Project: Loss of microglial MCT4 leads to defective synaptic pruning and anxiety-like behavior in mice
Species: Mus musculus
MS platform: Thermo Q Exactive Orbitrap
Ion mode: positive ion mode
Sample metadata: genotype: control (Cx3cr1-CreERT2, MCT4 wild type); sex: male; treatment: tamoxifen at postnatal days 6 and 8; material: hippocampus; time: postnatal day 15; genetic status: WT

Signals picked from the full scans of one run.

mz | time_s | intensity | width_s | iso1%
299.149 | 108 | 1.3e5 | 1 | -
179.014 | 108 | 8.1e4 | 5 | -
225.015 | 108 | 7.2e4 | 6 | -
132.048 | 108 | 5.0e4 | 4 | -
137.096 | 108 | 4.2e4 | 3 | -
157.994 | 108 | 4.1e4 | 3 | -
194.022 | 109 | 3.0e5 | 7 | -
180.022 | 109 | 2.5e5 | 7 | -
74.097 | 109 | 1.1e5 | 8 | -
135.081 | 109 | 1.1e5 | 2 | -
183.010 | 109 | 9.6e4 | 7 | -
157.006 | 109 | 8.6e4 | 5 | -
104.107 | 109 | 7.3e4 | 3 | -
102.128 | 109 | 5.9e4 | 5 | -
247.167 | 109 | 5.5e4 | 6 | -
76.076 | 109 | 4.8e4 | 3 | -
568.340 | 109 | 3.8e4 | 4 | -
183.982 | 109 | 3.3e4 | 5 | -
194.115 | 109 | 4.6e5 | 1 | -
172.133 | 109 | 4.4e5 | 1 | -
198.017 | 109 | 1.0e5 | 6 | -
109.101 | 109 | 9.2e4 | 2 | -
195.020 | 109 | 7.8e4 | 6 | -
223.181 | 109 | 5.3e4 | 2 | -
188.958 | 109 | 4.8e4 | 6 | -
124.957 | 109 | 4.4e4 | 5 | -
181.048 | 109 | 4.3e4 | 2 | -
86.097 | 109 | 3.2e4 | 6 | -
213.142 | 109 | 4.8e5 | 4 | -
199.015 | 109 | 2.7e5 | 8 | -
155.107 | 109 | 9.5e4 | 5 | -
468.309 | 109 | 7.3e4 | 4 | -
121.101 | 109 | 4.5e4 | 7 | -
307.152 | 109 | 4.1e4 | 2 | -
99.055 | 109 | 3.3e4 | 5 | -
88.509 | 110 | 4.0e5 | 1 | -
132.531 | 110 | 3.7e5 | 8 | -
197.021 | 110 | 2.9e5 | 7 | -
181.015 | 110 | 2.2e5 | 9 | -
131.035 | 110 | 1.8e5 | 5 | -
102.066 | 110 | 1.4e5 | 3 | -
273.167 | 110 | 1.4e5 | 2 | -
400.342 | 110 | 1.4e5 | 5 | 24
129.536 | 110 | 1.2e5 | 4 | -
310.162 | 110 | 8.9e4 | 5 | -
145.986 | 110 | 8.5e4 | 9 | -
522.356 | 110 | 8.4e4 | 8 | 44
267.159 | 110 | 7.4e4 | 3 | -
112.520 | 110 | 7.2e4 | 2 | -
207.018 | 110 | 6.5e4 | 6 | -
139.999 | 110 | 6.3e4 | 2 | -
119.523 | 110 | 6.2e4 | 7 | -
278.610 | 110 | 5.6e4 | 6 | -
303.058 | 110 | 5.2e4 | 4 | -
230.248 | 110 | 4.8e4 | 4 | -
134.045 | 110 | 3.9e4 | 2 | -
140.068 | 110 | 3.4e4 | 3 | -
117.028 | 110 | 2.9e4 | 3 | -
81.045 | 110 | 2.0e5 | 11 | -
111.023 | 110 | 1.9e5 | 2 | -
112.021 | 110 | 1.5e5 | 9 | -
94.065 | 110 | 5.5e4 | 5 | -
133.530 | 110 | 5.0e4 | 7 | -
330.228 | 110 | 3.5e4 | 7 | -
224.988 | 110 | 3.3e4 | 2 | -
198.149 | 110 | 1.2e5 | 1 | -
115.074 | 110 | 1.1e5 | 18 | -
438.298 | 110 | 1.0e5 | 5 | -
296.147 | 110 | 6.8e4 | 4 | -
137.133 | 110 | 5.8e4 | 1 | -
73.047 | 110 | 5.6e4 | 7 | -
226.012 | 110 | 5.0e4 | 4 | -
209.154 | 110 | 3.1e4 | 2 | -
258.983 | 110 | 3.1e4 | 2 | -
187.127 | 110 | 2.9e4 | 3 | -
122.060 | 110 | 2.5e4 | 1 | -
111.023 | 111 | 1.1e5 | 2 | -
251.164 | 111 | 4.7e4 | 4 | -
68.993 | 111 | 2.5e5 | 2 | -
218.121 | 111 | 1.3e5 | 1 | -
84.508 | 111 | 7.6e4 | 3 | -
401.748 | 111 | 6.5e4 | 6 | -
229.143 | 111 | 5.5e4 | 1 | -
424.777 | 111 | 5.4e4 | 6 | -
89.060 | 111 | 2.6e4 | 4 | -
407.756 | 112 | 7.5e5 | 7 | 55
205.017 | 112 | 2.1e5 | 9 | -
88.509 | 112 | 1.9e5 | 2 | -
399.770 | 112 | 1.5e5 | 7 | 50
190.072 | 112 | 1.4e5 | 2 | -
302.305 | 112 | 1.1e5 | 2 | -
464.314 | 112 | 8.4e4 | 5 | -
392.259 | 112 | 7.5e4 | 7 | -
290.610 | 112 | 7.2e4 | 4 | -
480.309 | 112 | 6.4e4 | 8 | -
274.625 | 112 | 6.2e4 | 3 | -
385.754 | 112 | 6.2e4 | 4 | -
126.022 | 112 | 4.5e4 | 5 | -
516.306 | 112 | 4.2e4 | 2 | -
157.123 | 112 | 3.4e4 | 6 | -
136.076 | 112 | 2.7e4 | 2 | -
211.170 | 112 | 2.6e4 | 5 | -
544.340 | 112 | 6.0e5 | 3 | 31
494.324 | 112 | 3.1e5 | 3 | 32
299.633 | 112 | 1.6e5 | 3 | 32
216.142 | 112 | 7.5e4 | 8 | -
566.322 | 112 | 6.2e4 | 2 | -
81.393 | 112 | 4.9e4 | 2 | -
84.619 | 112 | 4.9e4 | 2 | -
128.107 | 112 | 4.4e4 | 3 | -
132.056 | 112 | 4.4e4 | 6 | -
179.070 | 112 | 2.9e4 | 2 | -
228.008 | 112 | 2.6e4 | 4 | -
80.948 | 112 | 2.5e4 | 2 | -
257.222 | 113 | 7.2e5 | 2 | 16
419.756 | 113 | 5.5e4 | 7 | -
212.165 | 113 | 6.9e4 | 1 | -
111.023 | 113 | 6.6e4 | 3 | -
141.102 | 113 | 5.7e4 | 2 | -
425.279 | 113 | 3.2e4 | 3 | -
412.778 | 113 | 2.6e4 | 4 | -
782.568 | 113 | 4.3e5 | 6 | -
524.371 | 113 | 3.4e5 | 8 | -
526.293 | 113 | 2.9e5 | 6 | 38
496.340 | 113 | 2.5e5 | 8 | 26
432.764 | 113 | 2.1e5 | 8 | 58
406.747 | 113 | 1.4e5 | 7 | 48
502.293 | 113 | 1.2e5 | 7 | -
415.262 | 113 | 1.1e5 | 7 | 49
420.764 | 113 | 1.0e5 | 7 | 68
204.102 | 113 | 7.2e4 | 2 | -
756.550 | 113 | 5.5e4 | 5 | 77
478.329 | 113 | 5.0e4 | 7 | -
454.293 | 113 | 4.8e4 | 7 | -
414.755 | 113 | 4.6e4 | 4 | -
392.760 | 113 | 4.1e4 | 6 | -
389.727 | 113 | 4.0e4 | 6 | -
397.325 | 113 | 3.4e4 | 6 | -
428.374 | 113 | 2.6e4 | 9 | -
258.279 | 113 | 2.5e4 | 3 | -
393.740 | 114 | 3.2e5 | 7 | -
95.060 | 114 | 1.5e5 | 10 | -
97.076 | 114 | 1.3e5 | 9 | -
408.759 | 114 | 1.3e5 | 4 | -
372.244 | 114 | 7.0e4 | 2 | -
728.520 | 114 | 5.6e4 | 4 | -
335.221 | 114 | 5.6e4 | 3 | -
423.740 | 114 | 5.2e4 | 6 | 85
406.759 | 114 | 3.8e4 | 5 | -
444.764 | 114 | 3.2e4 | 5 | -
353.232 | 114 | 3.2e4 | 6 | -
105.045 | 114 | 1.8e4 | 5 | -
205.060 | 114 | 2.5e5 | 1 | -
253.143 | 114 | 1.5e5 | 2 | -
235.133 | 114 | 5.7e4 | 1 | -
271.154 | 114 | 5.7e4 | 1 | -
293.136 | 114 | 3.5e4 | 2 | -
140.011 | 114 | 7.1e5 | 2 | -
127.016 | 114 | 1.9e5 | 1 | -
248.128 | 114 | 1.1e5 | 2 | -
228.136 | 114 | 6.3e4 | 1 | -
796.584 | 114 | 2.5e4 | 5 | -
84.508 | 115 | 2.2e5 | 3 | -
394.242 | 115 | 1.8e5 | 7 | 31
81.520 | 115 | 1.7e5 | 2 | -
401.246 | 115 | 1.5e5 | 7 | -
84.619 | 115 | 8.9e4 | 3 | -
409.258 | 115 | 4.2e4 | 2 | -
758.062 | 115 | 4.0e4 | 3 | -
413.780 | 115 | 3.5e4 | 6 | -
773.529 | 115 | 3.5e4 | 4 | 126
580.361 | 115 | 3.1e4 | 4 | -
445.770 | 115 | 2.9e4 | 2 | -
523.359 | 115 | 2.3e4 | 3 | -
119.086 | 115 | 2.1e4 | 3 | -
357.301 | 115 | 2.1e4 | 6 | -
232.137 | 115 | 1.0e5 | 2 | -
200.165 | 115 | 9.2e4 | 1 | -
295.227 | 115 | 3.4e4 | 3 | -
402.735 | 115 | 2.4e4 | 3 | -
311.222 | 115 | 2.2e4 | 4 | -
66.034 | 115 | 1.6e4 | 3 | -
132.066 | 115 | 1.3e4 | 3 | -
786.601 | 115 | 6.1e5 | 4 | 43
226.180 | 115 | 5.8e5 | 1 | -
244.191 | 115 | 4.4e5 | 1 | 15
186.131 | 115 | 3.7e5 | 9 | 13
729.591 | 115 | 3.1e5 | 4 | 49
784.585 | 115 | 3.0e5 | 4 | 45
792.554 | 115 | 2.2e5 | 4 | 46
783.572 | 115 | 2.1e5 | 5 | -
754.537 | 115 | 2.0e5 | 5 | 53
834.601 | 115 | 1.8e5 | 4 | 57
731.606 | 115 | 1.3e5 | 4 | 47
81.393 | 115 | 1.2e5 | 6 | -
724.528 | 115 | 1.1e5 | 6 | 54
274.274 | 115 | 1.1e5 | 9 | -
780.553 | 115 | 1.0e5 | 6 | 45
525.375 | 115 | 1.0e5 | 8 | 23
337.237 | 115 | 9.7e4 | 1 | -
266.173 | 115 | 8.7e4 | 1 | -
207.124 | 115 | 8.5e4 | 1 | -
750.543 | 115 | 8.4e4 | 6 | 45
746.606 | 115 | 7.3e4 | 2 | 42
832.583 | 115 | 7.1e4 | 6 | 52
414.253 | 115 | 6.9e4 | 4 | -
319.227 | 115 | 6.6e4 | 2 | -
703.575 | 115 | 6.2e4 | 6 | 45
184.074 | 115 | 5.9e4 | 4 | -
610.336 | 115 | 5.7e4 | 4 | 43
746.569 | 115 | 5.3e4 | 4 | 43
775.546 | 115 | 5.3e4 | 2 | -
315.134 | 115 | 4.9e4 | 2 | -
771.575 | 115 | 4.2e4 | 2 | 104
787.545 | 115 | 4.0e4 | 3 | 97
407.260 | 115 | 4.0e4 | 6 | -
78.503 | 115 | 3.9e4 | 3 | -
838.630 | 115 | 3.8e4 | 4 | -
806.568 | 115 | 3.4e4 | 4 | 53
84.284 | 115 | 3.3e4 | 5 | -
282.279 | 115 | 3.3e4 | 5 | -
830.569 | 115 | 3.2e4 | 4 | -
87.399 | 115 | 3.1e4 | 3 | -
365.299 | 115 | 3.0e4 | 4 | -
198.185 | 115 | 3.0e4 | 1 | -
804.553 | 115 | 3.0e4 | 2 | -
84.731 | 115 | 2.9e4 | 4 | -
740.523 | 115 | 2.7e4 | 3 | -
81.617 | 115 | 2.6e4 | 4 | -
458.211 | 115 | 2.5e4 | 1 | -
510.356 | 115 | 2.4e4 | 2 | -
209.154 | 115 | 2.4e4 | 3 | -
772.524 | 115 | 2.2e4 | 2 | -
744.589 | 115 | 2.1e4 | 2 | -
621.303 | 115 | 2.1e4 | 3 | -
836.544 | 115 | 2.1e4 | 4 | -
179.064 | 115 | 2.0e4 | 3 | -
620.392 | 115 | 1.7e4 | 2 | -
101.071 | 116 | 5.8e5 | 4 | 3
808.585 | 116 | 1.4e5 | 6 | 48
428.269 | 116 | 7.0e4 | 4 | 55
570.283 | 116 | 6.8e4 | 5 | 32
748.528 | 116 | 6.1e4 | 4 | 70
426.358 | 116 | 6.1e4 | 5 | -
774.542 | 116 | 6.0e4 | 7 | -
356.294 | 116 | 5.0e4 | 3 | 39
90.065 | 116 | 4.8e4 | 5 | -
766.538 | 116 | 4.7e4 | 5 | 45
81.505 | 116 | 4.7e4 | 4 | -
768.552 | 116 | 4.2e4 | 3 | -
768.589 | 116 | 4.0e4 | 4 | -
503.297 | 116 | 4.0e4 | 4 | -
418.747 | 116 | 3.2e4 | 4 | -
718.574 | 116 | 2.8e4 | 2 | -
790.538 | 116 | 2.7e4 | 5 | -
594.377 | 116 | 2.5e4 | 4 | -
125.060 | 116 | 1.2e4 | 2 | -
232.100 | 116 | 2.8e4 | 2 | -
77.043 | 116 | 2.8e4 | 1 | -
184.069 | 116 | 2.1e4 | 3 | -
520.340 | 116 | 7.6e4 | 3 | -
307.212 | 117 | 6.8e3 | 3 | -
111.023 | 117 | 1.2e4 | 2 | -
123.117 | 117 | 5.7e3 | 3 | -
84.057 | 118 | 5.0e5 | 2 | -
144.982 | 118 | 4.4e5 | 1 | -
335.222 | 118 | 8.4e4 | 2 | -
370.259 | 118 | 5.2e4 | 2 | -
332.331 | 118 | 4.0e4 | 2 | -
317.211 | 118 | 3.6e4 | 1 | -
81.617 | 118 | 1.8e4 | 4 | -
799.543 | 118 | 1.7e4 | 3 | -
764.598 | 118 | 1.7e4 | 2 | -
531.328 | 118 | 1.6e4 | 3 | -
797.588 | 118 | 1.5e4 | 2 | -
323.222 | 118 | 1.5e4 | 2 | -
118.065 | 118 | 1.5e4 | 2 | -
769.593 | 118 | 1.2e4 | 3 | -
814.630 | 118 | 1.2e4 | 7 | -
208.016 | 118 | 1.1e4 | 3 | -
794.604 | 118 | 1.1e4 | 4 | -
770.566 | 118 | 1.1e4 | 2 | -
89.008 | 118 | 1.0e4 | 3 | -
181.988 | 118 | 1.0e4 | 2 | -
211.133 | 118 | 1.0e4 | 3 | -
650.439 | 118 | 9.9e3 | 2 | -
227.010 | 118 | 8.1e3 | 5 | -
107.060 | 118 | 7.2e3 | 3 | -
372.311 | 118 | 2.0e5 | 3 | 25
214.180 | 118 | 5.1e4 | 1 | -
760.514 | 118 | 1.9e4 | 7 | -
709.548 | 118 | 1.6e4 | 2 | -
791.543 | 118 | 1.5e4 | 5 | -
741.526 | 118 | 1.4e4 | 3 | -
761.660 | 118 | 1.4e4 | 7 | -
813.055 | 118 | 1.4e4 | 3 | -
752.553 | 118 | 1.3e4 | 3 | -
217.105 | 118 | 1.3e4 | 3 | -
393.260 | 118 | 1.2e4 | 3 | -
726.535 | 118 | 9.7e3 | 3 | -
327.272 | 118 | 9.6e3 | 2 | -
760.677 | 118 | 9.0e3 | 5 | -
776.554 | 118 | 8.6e3 | 4 | -
76.039 | 119 | 2.5e5 | 3 | -
109.023 | 119 | 1.4e5 | 3 | -
89.507 | 119 | 1.3e5 | 2 | -
300.290 | 119 | 7.9e4 | 6 | -
331.248 | 119 | 3.2e4 | 2 | -
68.993 | 119 | 1.4e4 | 2 | -
737.579 | 119 | 7.8e3 | 5 | -
81.505 | 120 | 2.5e4 | 5 | -
482.324 | 120 | 2.4e4 | 4 | -
84.066 | 120 | 2.1e4 | 2 | -
84.284 | 120 | 1.8e4 | 6 | -
388.227 | 120 | 1.5e4 | 2 | -
90.177 | 120 | 1.2e4 | 2 | -
761.644 | 120 | 9.0e3 | 4 | -
463.234 | 120 | 8.4e3 | 2 | -
792.590 | 120 | 6.5e3 | 4 | -
772.525 | 120 | 5.6e3 | 8 | -
87.510 | 120 | 5.0e3 | 6 | -
233.079 | 120 | 4.9e3 | 4 | -
364.358 | 120 | 4.5e3 | 3 | -
246.152 | 120 | 4.9e4 | 2 | -
149.024 | 120 | 1.5e4 | 2 | -
800.550 | 120 | 4.9e3 | 5 | -
163.076 | 120 | 7.2e4 | 2 | -
261.110 | 120 | 4.8e4 | 2 | -
239.128 | 120 | 3.8e4 | 2 | -
331.217 | 120 | 1.7e4 | 1 | -
136.022 | 120 | 1.3e4 | 2 | -
166.112 | 120 | 7.7e3 | 2 | -
389.727 | 120 | 7.5e3 | 4 | -
83.083 | 120 | 6.2e3 | 2 | -
566.346 | 120 | 5.6e3 | 4 | -
606.376 | 120 | 5.6e3 | 3 | -
429.377 | 120 | 4.2e3 | 4 | -
743.543 | 120 | 3.7e3 | 7 | -
228.196 | 121 | 6.8e4 | 2 | -
360.275 | 121 | 7.3e3 | 3 | -
305.211 | 121 | 6.5e3 | 2 | -
444.254 | 121 | 3.3e3 | 9 | -
163.112 | 122 | 1.2e4 | 4 | -
106.951 | 122 | 9.8e3 | 5 | -
296.147 | 122 | 6.2e3 | 2 | -
284.295 | 122 | 5.9e3 | 4 | -
132.003 | 122 | 5.0e3 | 4 | -
158.964 | 122 | 4.1e3 | 3 | -
347.220 | 122 | 3.5e3 | 5 | -
795.609 | 122 | 3.0e3 | 5 | -
155.988 | 122 | 2.5e3 | 6 | -
496.340 | 122 | 1.9e5 | 3 | 27
219.149 | 122 | 6.3e4 | 2 | -
81.393 | 122 | 4.8e4 | 2 | -
325.238 | 122 | 4.3e4 | 3 | 24
90.065 | 122 | 2.7e4 | 5 | -
83.058 | 122 | 2.2e4 | 5 | -
81.617 | 122 | 1.2e4 | 4 | -
90.177 | 122 | 1.1e4 | 4 | -
78.503 | 122 | 1.1e4 | 3 | -
87.399 | 122 | 1.1e4 | 3 | -
84.731 | 122 | 1.0e4 | 2 | -
770.510 | 122 | 7.9e3 | 6 | -
518.322 | 122 | 7.2e3 | 2 | -
81.729 | 122 | 5.8e3 | 4 | -
805.558 | 122 | 4.6e3 | 10 | -
92.732 | 122 | 4.3e3 | 8 | -
721.558 | 122 | 3.2e3 | 3 | -
92.843 | 122 | 2.5e3 | 8 | -
152.047 | 123 | 3.8e3 | 8 | -
775.604 | 123 | 3.2e3 | 4 | -
801.053 | 123 | 2.5e3 | 6 | -
307.227 | 124 | 5.1e4 | 4 | 22
225.196 | 124 | 1.1e5 | 2 | -
289.216 | 124 | 2.8e4 | 3 | -
261.221 | 124 | 8.5e3 | 2 | -
132.035 | 124 | 2.9e3 | 4 | -
158.154 | 125 | 6.2e4 | 2 | -
267.174 | 125 | 3.0e4 | 3 | 21
445.266 | 125 | 2.3e3 | 5 | -
415.212 | 126 | 1.1e5 | 2 | 26
432.239 | 126 | 4.2e4 | 2 | -
242.926 | 126 | 7.9e3 | 5 | -
252.233 | 126 | 5.1e3 | 3 | -
878.572 | 126 | 5.1e3 | 4 | 61
83.392 | 126 | 2.5e3 | 7 | -
154.990 | 126 | 1.4e5 | 4 | -
812.523 | 126 | 2.5e4 | 6 | 60
172.170 | 126 | 1.8e4 | 2 | -
854.571 | 126 | 1.6e4 | 3 | 57
81.617 | 126 | 8.5e3 | 3 | -
602.273 | 126 | 7.9e3 | 3 | -
84.731 | 126 | 7.8e3 | 2 | -
88.060 | 126 | 4.8e3 | 9 | -
81.729 | 126 | 3.5e3 | 3 | -
78.614 | 126 | 2.8e3 | 6 | -
780.590 | 126 | 2.8e3 | 10 | -
472.343 | 126 | 2.6e3 | 6 | -
385.754 | 126 | 2.3e3 | 4 | -
343.267 | 127 | 5.6e3 | 3 | -
